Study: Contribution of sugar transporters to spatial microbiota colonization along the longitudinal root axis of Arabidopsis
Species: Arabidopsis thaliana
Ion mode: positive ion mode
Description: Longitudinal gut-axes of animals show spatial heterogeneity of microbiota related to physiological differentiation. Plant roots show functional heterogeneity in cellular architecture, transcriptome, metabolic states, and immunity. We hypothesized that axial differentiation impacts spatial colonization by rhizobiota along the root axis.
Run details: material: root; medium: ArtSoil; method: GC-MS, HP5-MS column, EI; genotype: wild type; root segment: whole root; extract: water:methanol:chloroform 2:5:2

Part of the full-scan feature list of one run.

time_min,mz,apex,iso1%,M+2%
22.07,189.072,1.3e4,19,-
22.07,205.106,1.2e4,-,-
22.07,157.069,1.1e4,18,-
22.07,133.047,8.5e3,-,-
22.07,245.115,7.8e3,-,-
22.07,305.145,6.7e3,-,-
22.07,143.055,6.4e3,-,-
22.07,203.093,5.8e3,-,-
22.07,89.042,4.3e3,-,-
22.07,69.032,4.3e3,-,-
22.07,227.129,4.1e3,-,-
22.07,241.110,3.9e3,-,-
22.07,232.097,3.8e3,-,-
22.07,451.217,3.8e3,-,-
22.07,206.103,3.6e3,-,-
22.07,204.101,2.3e4,-,-
22.07,229.110,1.0e4,-,-
22.07,155.087,9.1e3,-,-
22.07,131.040,7.6e3,-,-
22.07,231.096,7.6e3,-,-
22.07,450.216,6.2e3,-,-
22.07,230.115,4.4e3,-,-
22.07,118.999,3.9e3,17,-
22.07,257.104,3.8e3,30,-
22.08,105.069,4.6e3,-,-
22.08,365.171,3.9e3,24,-
22.12,327.029,8.4e3,-,-
22.12,131.037,4.4e3,-,-
22.20,467.468,8.4e3,40,14
22.20,203.093,4.2e3,-,-
22.21,218.114,1.1e4,-,-
22.21,129.072,8.9e3,-,-
22.21,133.015,7.1e3,-,-
22.21,131.042,3.9e3,-,-
22.25,192.998,4.0e3,21,-
22.26,324.991,4.0e3,-,-
22.28,192.996,4.0e3,-,-
22.29,343.035,3.6e3,-,-
22.30,217.094,1.1e4,-,-
22.30,192.999,4.0e3,-,-
22.31,217.092,9.7e3,-,-
22.36,327.032,8.2e3,-,-
22.41,455.394,3.7e3,33,-
22.44,193.001,3.7e3,-,-
22.44,221.086,1.8e4,22,16
22.45,295.105,9.3e3,33,21
22.45,369.125,7.5e3,38,30
22.45,267.010,5.9e3,-,-
22.45,343.037,3.7e3,-,-
22.46,217.091,8.0e3,-,-
22.51,271.117,4.4e3,-,-
22.51,361.171,2.0e4,33,15
22.51,228.109,1.7e4,-,-
22.51,202.106,1.2e4,-,-
22.51,227.102,9.3e3,-,-
22.51,204.102,8.5e3,-,-
22.51,169.070,6.7e3,-,-
22.51,229.111,5.3e3,-,-
22.51,243.124,5.0e3,-,-
22.51,271.120,4.3e3,-,-
22.52,217.101,1.7e4,-,-
22.52,129.064,1.4e4,-,-
22.52,133.017,7.8e3,-,-
22.52,213.086,6.8e3,26,-
22.52,191.091,5.4e3,21,-
22.52,218.108,5.2e3,-,-
22.52,130.068,4.0e3,-,-
22.54,119.086,4.7e3,17,-
22.55,133.059,5.2e3,-,-
22.56,192.997,4.0e3,-,-
22.62,191.092,4.9e3,-,-
22.62,264.083,4.2e3,-,-
22.63,217.096,1.9e4,-,-
22.63,361.172,1.7e4,36,17
22.63,169.070,5.6e3,22,14
22.63,218.104,4.9e3,-,-
22.63,192.999,3.9e3,-,-
22.63,130.066,9.4e3,-,-
22.63,156.068,6.0e3,-,-
22.63,271.119,3.8e3,-,-
22.63,155.062,9.0e3,-,-
22.63,131.038,4.2e3,-,-
22.64,243.124,4.1e3,-,-
22.72,343.036,3.7e3,-,-
22.74,342.021,8.8e3,-,-
22.75,295.104,1.0e4,32,18
22.75,267.007,9.7e3,-,-
22.75,415.041,7.1e3,42,26
22.75,400.991,5.6e3,32,-
22.75,221.086,3.4e4,22,14
22.75,503.111,1.5e4,50,35
22.75,369.124,6.4e3,38,26
22.75,324.991,6.1e3,36,-
22.75,343.032,5.7e3,-,-
22.76,225.044,3.6e3,-,-
22.78,69.070,5.2e3,-,-
22.79,129.071,4.4e3,-,-
22.80,327.028,9.0e3,-,-
22.80,217.094,7.2e3,-,-
22.80,248.990,4.9e3,-,-
22.87,470.398,5.8e3,42,-
22.92,297.134,1.7e4,23,-
22.92,298.135,4.1e3,-,-
22.99,482.396,2.3e4,39,12
22.99,343.033,3.8e3,-,-
23.06,297.135,5.4e3,26,-
23.08,193.000,3.6e3,-,-
23.09,192.997,4.3e3,-,-
23.16,107.086,2.0e4,-,-
23.16,131.084,1.4e4,-,-
23.16,149.132,9.8e3,14,-
23.16,173.133,8.5e3,-,-
23.16,83.085,6.6e3,13,-
23.16,97.101,6.6e3,-,-
23.16,157.101,6.4e3,-,-
23.16,155.088,6.2e3,-,-
23.16,171.118,4.8e3,-,-
23.16,233.227,4.3e3,-,-
23.16,132.091,4.3e3,-,-
23.16,162.139,4.1e3,-,-
23.16,367.339,3.1e4,31,6
23.16,95.086,2.5e4,-,-
23.16,145.102,2.3e4,-,-
23.16,121.101,2.2e4,16,-
23.16,81.070,2.2e4,9,-
23.16,119.086,2.1e4,-,-
23.16,105.070,2.0e4,-,-
23.16,91.055,1.9e4,-,-
23.16,255.212,1.9e4,24,-
23.16,147.112,1.7e4,-,-
23.16,342.330,1.7e4,-,-
23.16,109.101,1.6e4,12,-
23.16,133.101,1.5e4,-,-
23.16,161.133,1.4e4,-,-
23.16,93.070,1.4e4,-,-
23.16,143.087,1.2e4,-,-
23.16,261.259,1.1e4,22,-
23.16,457.389,1.1e4,38,11
23.16,163.149,1.1e4,16,-
23.16,67.054,1.0e4,9,-
23.16,69.070,9.6e3,11,-
23.16,117.070,8.2e3,-,-
23.16,71.086,7.7e3,9,-
23.16,203.180,7.7e3,19,-
23.16,146.107,6.6e3,-,-
23.16,175.148,6.2e3,20,-
23.16,177.164,5.4e3,18,-
23.16,215.180,5.4e3,-,-
23.16,259.244,5.4e3,-,-
23.16,201.164,5.4e3,21,-
23.16,341.321,5.1e3,-,-
23.16,111.117,4.9e3,10,-
23.16,247.244,4.4e3,21,-
23.16,340.314,3.9e3,-,-
23.16,144.093,3.7e3,-,-
23.16,273.259,3.6e3,-,-
23.16,159.117,1.5e4,-,-
23.16,135.116,1.2e4,-,-
23.16,160.125,1.1e4,-,-
23.16,213.165,9.8e3,-,-
23.16,120.093,9.4e3,-,-
23.16,217.195,7.2e3,20,-
23.16,123.117,6.8e3,17,-
23.16,148.123,5.9e3,-,-
23.16,189.165,5.1e3,-,-
23.16,199.148,5.0e3,-,-
23.16,106.076,4.5e3,-,-
23.16,134.108,4.5e3,-,-
23.16,315.306,4.0e3,31,-
23.16,185.133,3.9e3,-,-
23.16,229.195,3.8e3,25,-
23.16,137.133,3.7e3,-,-
23.17,85.101,4.6e3,-,-
23.17,187.148,3.6e3,-,-
23.17,192.997,4.3e3,-,-
23.19,191.091,4.5e3,-,-
23.19,218.106,4.5e3,-,-
23.19,258.119,2.7e4,25,6
23.19,232.115,1.3e4,25,7
23.19,361.170,1.1e4,-,-
23.19,159.068,8.7e3,20,-
23.19,169.069,4.3e3,-,-
23.19,257.111,1.7e4,-,-
23.19,217.101,1.6e4,-,-
23.19,243.105,7.8e3,23,19
23.19,131.036,4.2e3,-,-
23.19,362.168,4.1e3,-,-
23.20,204.100,5.1e3,-,-
23.25,221.085,1.4e4,23,15
23.25,327.030,9.2e3,-,-
23.25,295.105,6.9e3,29,21
23.25,369.124,5.7e3,38,25
23.27,343.035,3.9e3,-,-
23.29,217.093,5.6e3,-,-
23.33,218.114,4.2e3,-,-
23.35,211.150,1.8e4,-,-
23.35,115.056,7.4e3,-,-
23.35,110.108,5.0e3,-,-
23.35,331.245,3.9e3,-,-
23.35,213.165,3.8e4,-,-
